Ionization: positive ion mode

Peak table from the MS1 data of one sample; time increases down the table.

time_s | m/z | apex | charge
156 | 621.573 | 8.2e3 | -
157 | 621.445 | 1.2e4 | -
157 | 621.322 | 1.2e4 | -
157 | 993.704 | 1.1e4 | -
157 | 993.504 | 1.1e4 | -
157 | 709.649 | 9.3e3 | 1
157 | 827.755 | 8.7e3 | 1
157 | 710.509 | 8.5e3 | -
157 | 993.907 | 8.0e3 | -
157 | 993.304 | 7.5e3 | 1
157 | 994.107 | 5.6e3 | -
157 | 834.747 | 4.1e3 | -
157 | 715.354 | 3.5e3 | -
157 | 621.068 | 3.4e3 | -
157 | 715.495 | 3.2e3 | -
157 | 394.858 | 2.0e3 | -
157 | 652.805 | 1.3e4 | 2
157 | 621.196 | 8.3e3 | 2
157 | 834.415 | 6.5e3 | -
157 | 834.249 | 4.5e3 | 3
157 | 448.188 | 3.5e3 | 3
157 | 505.040 | 3.0e3 | -
157 | 621.822 | 3.0e3 | -
157 | 715.212 | 2.4e3 | -
157 | 505.241 | 2.4e3 | -
157 | 715.643 | 2.2e3 | -
157 | 621.568 | 8.2e3 | -
158 | 177.138 | 3.6e3 | -
158 | 383.897 | 4.8e3 | 3
158 | 516.775 | 3.5e3 | 2
158 | 430.265 | 2.8e3 | -
158 | 492.517 | 2.5e3 | 2
158 | 608.314 | 2.3e3 | 2
158 | 492.769 | 2.2e3 | -
158 | 216.086 | 2.1e3 | -
158 | 575.341 | 2.1e3 | 2
159 | 217.098 | 6.5e3 | -
159 | 617.652 | 3.3e3 | -
159 | 147.035 | 2.6e3 | -
159 | 666.393 | 8.8e3 | 1
159 | 352.672 | 7.3e3 | 2
159 | 363.206 | 4.4e3 | 2
159 | 344.686 | 2.6e3 | -
159 | 333.699 | 1.2e4 | 2
159 | 520.324 | 7.4e3 | 1
159 | 483.937 | 4.6e3 | 3
159 | 363.456 | 3.5e3 | -
159 | 236.992 | 3.1e3 | -
159 | 725.396 | 2.5e3 | 2
160 | 670.787 | 3.4e3 | 2
160 | 390.216 | 2.8e3 | 2
160 | 617.310 | 1.6e4 | 2
160 | 371.227 | 1.5e4 | 1
160 | 625.292 | 9.7e3 | 2
160 | 433.216 | 6.2e3 | -
160 | 411.874 | 6.2e3 | 3
160 | 639.292 | 5.7e3 | 2
160 | 313.152 | 5.3e3 | 2
160 | 564.257 | 4.6e3 | 1
160 | 409.183 | 4.6e3 | 1
160 | 313.403 | 4.1e3 | -
160 | 324.695 | 3.8e3 | 2
160 | 678.770 | 3.8e3 | 2
160 | 636.285 | 3.7e3 | 2
160 | 362.241 | 3.1e3 | -
160 | 620.316 | 2.6e3 | 2
160 | 667.779 | 2.6e3 | 2
160 | 429.846 | 2.4e3 | -
160 | 648.386 | 2.4e3 | 1
160 | 706.229 | 3.0e3 | -
161 | 467.257 | 3.4e3 | -
161 | 256.954 | 3.2e3 | -
161 | 706.086 | 3.0e3 | -
161 | 705.941 | 2.6e3 | -
161 | 617.952 | 2.4e3 | -
161 | 706.370 | 2.3e3 | -
161 | 599.390 | 2.3e3 | -
161 | 823.427 | 2.1e3 | 3
161 | 219.899 | 2.3e3 | -
161 | 618.075 | 2.2e3 | -
161 | 336.193 | 5.2e3 | -
161 | 823.592 | 2.5e3 | 3
161 | 433.192 | 4.9e3 | 3
161 | 387.158 | 4.6e3 | -
161 | 373.183 | 3.1e3 | -
161 | 236.999 | 3.0e3 | -
161 | 417.700 | 2.1e3 | -
162 | 543.615 | 1.2e4 | 3
162 | 272.186 | 8.0e3 | -
162 | 216.131 | 2.7e3 | -
162 | 814.917 | 2.3e3 | 2
162 | 556.265 | 2.2e3 | 3
162 | 245.186 | 2.1e3 | -
162 | 417.705 | 2.1e3 | -
162 | 257.975 | 1.2e4 | -
162 | 272.933 | 1.0e4 | -
162 | 563.521 | 8.9e3 | 2
162 | 750.691 | 5.4e3 | 3
162 | 450.819 | 4.0e3 | -
162 | 236.070 | 3.6e3 | -
162 | 575.299 | 3.0e3 | 3
162 | 575.630 | 2.8e3 | -
162 | 277.096 | 2.2e3 | -
162 | 451.222 | 2.1e3 | -
162 | 554.535 | 1.2e4 | -
162 | 563.271 | 7.6e3 | 2
162 | 231.113 | 3.7e3 | -
162 | 207.124 | 3.4e3 | -
162 | 451.019 | 3.1e3 | -
162 | 745.370 | 2.5e3 | 3
162 | 346.201 | 2.4e3 | -
162 | 541.284 | 2.3e3 | 2
162 | 653.306 | 2.1e3 | -
162 | 572.758 | 2.1e3 | 2
163 | 330.204 | 5.8e3 | -
163 | 319.166 | 2.8e3 | -
163 | 488.253 | 2.7e3 | 2
163 | 573.010 | 2.5e3 | 2
163 | 385.902 | 2.5e3 | -
163 | 245.917 | 2.7e3 | -
163 | 219.896 | 2.5e3 | -
163 | 124.041 | 2.7e3 | -
164 | 430.267 | 1.3e4 | 2
164 | 546.289 | 4.0e3 | 2
164 | 511.506 | 2.8e3 | 2
164 | 257.979 | 1.2e4 | -
164 | 511.756 | 3.0e3 | -
164 | 449.239 | 2.2e3 | -
164 | 272.936 | 1.0e4 | -
165 | 395.212 | 2.4e3 | -
165 | 556.297 | 9.9e3 | 3
165 | 447.564 | 6.8e3 | 3
165 | 236.073 | 3.2e3 | -
165 | 218.974 | 2.9e3 | -
165 | 670.848 | 2.7e3 | 2
165 | 415.253 | 1.0e4 | 1
165 | 456.685 | 3.6e3 | 2
165 | 453.209 | 3.3e3 | -
165 | 874.409 | 2.7e3 | -
165 | 460.211 | 2.2e3 | 3
166 | 662.088 | 2.1e3 | 2
166 | 300.199 | 9.7e3 | 2
166 | 360.236 | 3.9e3 | 1
167 | 169.075 | 1.2e4 | -
167 | 439.021 | 2.4e3 | -
167 | 397.227 | 1.1e4 | 2
167 | 196.001 | 5.5e3 | -
167 | 292.977 | 5.2e3 | -
167 | 184.493 | 3.8e3 | -
167 | 348.068 | 3.1e3 | -
167 | 502.599 | 3.1e3 | 3
167 | 298.991 | 3.1e3 | -
167 | 350.992 | 2.4e3 | -
167 | 231.008 | 1.2e4 | -
167 | 323.014 | 9.8e3 | 1
167 | 474.032 | 8.9e3 | -
167 | 327.084 | 7.3e3 | 1
167 | 554.013 | 7.2e3 | 1
167 | 292.067 | 7.1e3 | -
167 | 205.006 | 7.0e3 | 2
167 | 452.051 | 6.5e3 | 1
167 | 372.957 | 6.3e3 | 1
167 | 398.006 | 6.1e3 | 1
167 | 354.945 | 5.7e3 | 1
167 | 470.061 | 5.4e3 | 1
167 | 430.972 | 5.2e3 | -
167 | 330.032 | 4.1e3 | -
167 | 206.023 | 3.4e3 | 2
167 | 451.016 | 3.3e3 | -
167 | 412.962 | 3.2e3 | -
167 | 414.991 | 3.1e3 | -
167 | 492.042 | 2.8e3 | -
167 | 431.992 | 2.8e3 | -
167 | 341.025 | 2.7e3 | -
167 | 319.486 | 2.3e3 | -
167 | 329.046 | 2.2e3 | -
167 | 334.005 | 2.1e3 | -
167 | 413.982 | 1.5e4 | -
167 | 312.020 | 1.2e4 | 1
167 | 231.005 | 1.1e4 | -
167 | 275.022 | 5.4e3 | -
167 | 267.019 | 4.4e3 | -
167 | 197.017 | 3.9e3 | 2
167 | 379.997 | 3.7e3 | 1
167 | 268.046 | 3.4e3 | -
167 | 193.498 | 3.1e3 | -
167 | 106.085 | 3.0e3 | -
167 | 299.997 | 2.5e3 | -
167 | 536.000 | 2.3e3 | -
167 | 320.045 | 2.2e3 | -
167 | 572.024 | 2.1e3 | -
168 | 279.092 | 7.0e3 | -
168 | 441.787 | 2.4e3 | 2
168 | 422.933 | 2.2e3 | -
168 | 245.138 | 2.1e3 | -
168 | 281.988 | 2.1e3 | -
168 | 236.999 | 2.9e3 | -
168 | 396.979 | 2.4e3 | -
168 | 215.092 | 5.0e3 | -
168 | 575.313 | 2.7e3 | -
